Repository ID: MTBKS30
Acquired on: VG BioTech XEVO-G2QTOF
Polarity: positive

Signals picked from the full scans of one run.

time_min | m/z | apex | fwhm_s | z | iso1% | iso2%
12.39 | 354.406 | 4.0e2 | 3 | - | - | -
12.39 | 182.191 | 3.9e2 | 1 | - | - | -
12.39 | 234.965 | 3.8e2 | 1 | - | - | -
12.39 | 124.086 | 4.8e2 | 2 | - | - | -
12.39 | 207.161 | 3.4e2 | 1 | - | - | -
12.40 | 234.961 | 5.1e2 | 3 | - | - | -
12.40 | 335.199 | 5.0e2 | 7 | - | - | -
12.40 | 351.184 | 2.9e2 | 1 | - | - | -
12.40 | 141.956 | 3.3e2 | 4 | - | - | -
12.41 | 354.407 | 5.2e2 | 1 | 1 | 24 | -
12.42 | 254.153 | 4.8e2 | 5 | - | - | -
12.42 | 112.088 | 3.8e2 | 1 | - | - | -
12.42 | 225.166 | 5.0e2 | 2 | - | - | -
12.43 | 207.159 | 3.8e2 | 1 | - | - | -
12.43 | 349.177 | 4.6e2 | 5 | - | - | -
12.43 | 200.163 | 3.0e2 | 1 | - | - | -
12.43 | 171.149 | 4.9e2 | 9 | - | - | -
12.43 | 289.145 | 4.7e2 | 1 | - | - | -
12.43 | 184.136 | 3.5e2 | 2 | - | - | -
12.43 | 234.963 | 5.2e2 | 1 | - | - | -
12.44 | 366.375 | 3.0e2 | 1 | - | - | -
12.44 | 226.179 | 3.5e2 | 1 | - | - | -
12.44 | 234.965 | 3.5e2 | 0 | - | - | -
12.45 | 236.963 | 5.9e2 | 6 | - | - | -
12.45 | 354.409 | 3.7e2 | 1 | - | - | -
12.45 | 365.169 | 3.6e2 | 3 | - | - | -
12.45 | 141.960 | 3.0e2 | 1 | - | - | -
12.46 | 354.403 | 4.1e2 | 2 | - | - | -
12.48 | 111.019 | 4.0e2 | 3 | - | - | -
12.49 | 558.096 | 6.0e2 | 5 | - | - | -
12.49 | 124.087 | 5.5e2 | 4 | - | - | -
12.49 | 354.410 | 5.6e2 | 3 | - | - | -
12.49 | 537.165 | 3.6e2 | 2 | - | - | -
12.49 | 536.170 | 4.6e2 | 3 | - | - | -
12.49 | 104.109 | 4.9e2 | 1 | - | - | -
12.49 | 254.156 | 3.3e2 | 0 | - | - | -
12.50 | 560.093 | 3.0e2 | 2 | - | - | -
12.50 | 234.963 | 5.9e2 | 4 | - | - | -
12.50 | 254.152 | 3.7e2 | 1 | - | - | -
12.50 | 335.197 | 3.5e2 | 1 | - | - | -
12.51 | 349.174 | 3.1e2 | 2 | - | - | -
12.51 | 226.179 | 3.8e2 | 1 | - | - | -
12.52 | 158.116 | 4.1e2 | 5 | - | - | -
12.53 | 226.183 | 3.0e2 | 1 | - | - | -
12.53 | 335.201 | 4.2e2 | 1 | - | - | -
12.53 | 349.180 | 3.3e2 | 1 | - | - | -
12.53 | 289.141 | 6.5e2 | 3 | - | - | -
12.53 | 559.093 | 5.1e2 | 4 | - | - | -
12.53 | 171.151 | 4.0e2 | 1 | - | - | -
12.53 | 558.087 | 3.8e2 | 1 | - | - | -
12.53 | 351.190 | 3.5e2 | 1 | - | - | -
12.53 | 349.175 | 3.6e2 | 1 | - | - | -
12.53 | 225.168 | 6.3e2 | 1 | - | - | -
12.53 | 236.145 | 4.5e2 | 1 | - | - | -
12.54 | 251.184 | 3.0e2 | 3 | - | - | -
12.54 | 236.962 | 5.5e2 | 1 | - | - | -
12.54 | 234.960 | 5.9e2 | 3 | - | - | -
12.54 | 559.100 | 4.8e2 | 1 | - | - | -
12.54 | 254.157 | 4.1e2 | 1 | - | - | -
12.54 | 143.127 | 3.0e2 | 1 | - | - | -
12.55 | 171.148 | 5.2e2 | 2 | - | - | -
12.55 | 254.153 | 4.3e2 | 1 | - | - | -
12.55 | 226.175 | 4.0e2 | 0 | - | - | -
12.55 | 351.196 | 2.9e2 | 3 | - | - | -
12.56 | 557.088 | 5.6e2 | 1 | - | - | -
12.56 | 354.411 | 5.4e2 | 1 | - | - | -
12.56 | 289.147 | 4.5e2 | 1 | - | - | -
12.56 | 351.191 | 3.4e2 | 1 | - | - | -
12.56 | 240.161 | 3.3e2 | 2 | - | - | -
12.56 | 225.167 | 5.2e2 | 2 | - | - | -
12.56 | 158.117 | 3.2e2 | 4 | - | - | -
12.56 | 367.187 | 3.0e2 | 1 | - | - | -
12.57 | 365.167 | 3.1e2 | 1 | - | - | -
12.57 | 242.284 | 3.4e2 | 2 | - | - | -
12.57 | 234.963 | 6.1e2 | 6 | - | - | -
12.57 | 349.178 | 3.6e2 | 3 | - | - | -
12.57 | 184.136 | 3.3e2 | 1 | - | - | -
12.58 | 354.406 | 4.3e2 | 2 | - | - | -
12.58 | 236.143 | 3.8e2 | 2 | - | - | -
12.58 | 335.198 | 4.1e2 | 1 | - | - | -
12.58 | 557.087 | 4.3e2 | 1 | - | - | -
12.58 | 200.165 | 3.2e2 | 3 | - | - | -
12.59 | 130.159 | 8.0e2 | 3 | - | - | -
12.59 | 236.963 | 5.6e2 | 5 | - | - | -
12.59 | 182.189 | 3.7e2 | 2 | - | - | -
12.59 | 536.163 | 4.0e2 | 2 | - | - | -
12.59 | 103.955 | 3.0e2 | 1 | - | - | -
12.59 | 235.180 | 2.9e2 | 1 | - | - | -
12.59 | 254.155 | 4.7e2 | 3 | - | - | -
12.59 | 202.178 | 4.1e2 | 1 | - | - | -
12.59 | 226.183 | 3.6e2 | 2 | - | - | -
12.60 | 182.192 | 4.6e2 | 1 | - | - | -
12.60 | 225.169 | 7.3e2 | 1 | - | - | -
12.61 | 335.201 | 4.6e2 | 1 | - | - | -
12.61 | 111.019 | 3.6e2 | 1 | - | - | -
12.61 | 240.161 | 3.2e2 | 2 | - | - | -
12.61 | 130.158 | 6.6e2 | 3 | - | - | -
12.62 | 207.157 | 3.2e2 | 1 | - | - | -
12.62 | 254.152 | 4.7e2 | 1 | - | - | -
12.62 | 557.108 | 3.5e2 | 1 | - | - | -
12.62 | 226.178 | 4.7e2 | 2 | - | - | -
12.62 | 143.126 | 3.6e2 | 2 | - | - | -
12.63 | 130.160 | 5.9e2 | 1 | - | - | -
12.63 | 349.174 | 3.4e2 | 2 | - | - | -
12.63 | 367.189 | 3.2e2 | 1 | - | - | -
12.63 | 367.181 | 3.5e2 | 1 | - | - | -
12.63 | 158.120 | 3.3e2 | 1 | - | - | -
12.63 | 202.178 | 2.9e2 | 1 | - | - | -
12.63 | 200.165 | 3.2e2 | 3 | - | - | -
12.63 | 184.133 | 4.7e2 | 4 | - | - | -
12.64 | 124.087 | 4.7e2 | 8 | - | - | -
12.64 | 171.148 | 4.5e2 | 2 | - | - | -
12.65 | 141.958 | 4.1e2 | 3 | - | - | -
12.65 | 202.182 | 3.4e2 | 1 | - | - | -
12.66 | 349.178 | 3.2e2 | 2 | - | - | -
12.66 | 240.159 | 3.5e2 | 3 | - | - | -
12.66 | 226.182 | 3.6e2 | 1 | - | - | -
12.66 | 240.162 | 3.6e2 | 1 | - | - | -
12.67 | 335.198 | 3.4e2 | 1 | - | - | -
12.69 | 367.191 | 3.0e2 | 2 | - | - | -
12.69 | 240.158 | 3.0e2 | 0 | - | - | -
12.69 | 143.124 | 3.5e2 | 2 | - | - | -
12.69 | 111.092 | 4.0e2 | 1 | - | - | -
12.69 | 207.159 | 3.3e2 | 1 | - | - | -
12.69 | 129.110 | 3.1e2 | 1 | - | - | -
12.69 | 112.086 | 6.7e2 | 4 | - | - | -
12.69 | 351.189 | 4.0e2 | 3 | 1 | 27 | -
12.72 | 171.146 | 3.2e2 | 1 | - | - | -
12.72 | 335.196 | 3.4e2 | 2 | - | - | -
12.72 | 124.087 | 5.7e2 | 3 | - | - | -
12.72 | 141.958 | 5.3e2 | 2 | - | - | -
12.72 | 289.140 | 5.0e2 | 4 | - | - | -
12.72 | 234.963 | 4.8e2 | 5 | - | - | -
12.74 | 349.179 | 4.5e2 | 2 | 1 | 31 | -
12.74 | 225.167 | 3.8e2 | 2 | - | - | -
12.74 | 289.146 | 4.3e2 | 2 | - | - | -
12.75 | 184.133 | 3.2e2 | 2 | - | - | -
12.75 | 349.175 | 4.2e2 | 1 | - | - | -
12.76 | 171.148 | 4.4e2 | 1 | - | - | -
12.76 | 251.185 | 3.4e2 | 1 | - | - | -
12.76 | 351.193 | 3.3e2 | 2 | - | - | -
12.77 | 124.086 | 5.9e2 | 2 | - | - | -
12.77 | 184.130 | 3.2e2 | 1 | - | - | -
12.77 | 341.899 | 4.5e2 | 1 | - | - | -
12.77 | 391.045 | 3.0e2 | 1 | - | - | -
12.77 | 392.039 | 6.1e2 | 1 | - | - | -
12.77 | 438.046 | 6.0e2 | 1 | - | - | -
12.77 | 201.975 | 3.4e2 | 1 | - | - | -
12.77 | 142.085 | 6.6e2 | 1 | - | - | -
12.77 | 182.021 | 6.4e2 | 0 | - | - | -
12.77 | 975.523 | 6.3e2 | 1 | 1 | 66 | -
12.77 | 433.146 | 6.2e2 | 1 | - | - | -
12.77 | 409.182 | 6.2e2 | 1 | - | - | -
12.77 | 152.035 | 5.9e2 | 1 | - | - | -
12.77 | 114.016 | 5.8e2 | 1 | - | - | -
12.77 | 125.972 | 5.7e2 | 0 | - | - | -
12.77 | 441.115 | 5.2e2 | 0 | - | - | -
12.77 | 99.968 | 5.1e2 | 0 | - | - | -
12.77 | 219.028 | 4.6e2 | 1 | - | - | -
12.77 | 275.995 | 4.6e2 | 1 | - | - | -
12.77 | 393.050 | 4.3e2 | 1 | - | - | -
12.77 | 251.139 | 3.8e2 | 1 | - | - | -
12.77 | 351.069 | 3.2e2 | 1 | - | - | -
12.77 | 169.046 | 3.1e2 | 1 | - | - | -
12.78 | 91.006 | 6.2e2 | 0 | - | - | -
12.78 | 453.210 | 4.7e2 | 1 | - | - | -
12.78 | 116.070 | 4.5e2 | 1 | - | - | -
12.78 | 268.947 | 3.2e2 | 1 | - | - | -
12.78 | 176.012 | 3.2e2 | 0 | - | - | -
12.78 | 336.916 | 3.0e2 | 2 | - | - | -
12.78 | 89.505 | 6.9e2 | 1 | - | - | -
12.78 | 183.963 | 6.7e2 | 1 | - | - | -
12.78 | 203.562 | 4.4e2 | 1 | - | - | -
12.78 | 110.522 | 4.2e2 | 1 | - | - | -
12.78 | 85.028 | 4.0e2 | 1 | - | - | -
12.78 | 118.085 | 3.5e2 | 1 | - | - | -
12.78 | 145.049 | 5.1e2 | 1 | - | - | -
12.78 | 382.929 | 4.7e2 | 2 | - | - | -
12.78 | 449.109 | 4.5e2 | 1 | - | - | -
12.78 | 487.223 | 3.5e2 | 1 | - | - | -
12.78 | 343.925 | 7.1e2 | 1 | - | - | -
12.78 | 337.274 | 5.5e2 | 2 | - | - | -
12.78 | 399.041 | 4.4e2 | 1 | - | - | -
12.78 | 290.060 | 3.9e2 | 1 | - | - | -
12.78 | 163.039 | 7.5e2 | 2 | - | - | -
12.78 | 179.994 | 4.9e2 | 1 | - | - | -
12.78 | 160.026 | 4.8e2 | 1 | - | - | -
12.78 | 304.893 | 4.6e2 | 1 | - | - | -
12.78 | 151.019 | 4.5e2 | 1 | - | - | -
12.78 | 136.062 | 3.0e2 | 1 | - | - | -
12.78 | 191.015 | 2.9e2 | 1 | - | - | -
12.79 | 236.994 | 4.4e2 | 1 | - | - | -
12.79 | 157.974 | 4.0e2 | 1 | - | - | -
12.79 | 218.981 | 3.9e2 | 0 | - | - | -
12.79 | 161.023 | 3.0e2 | 1 | - | - | -
12.79 | 137.963 | 6.6e2 | 2 | - | - | -
12.79 | 84.081 | 5.4e2 | 1 | - | - | -
12.79 | 399.047 | 4.5e2 | 1 | - | - | -
12.79 | 236.989 | 4.3e2 | 1 | - | - | -
12.79 | 201.024 | 4.1e2 | 1 | - | - | -
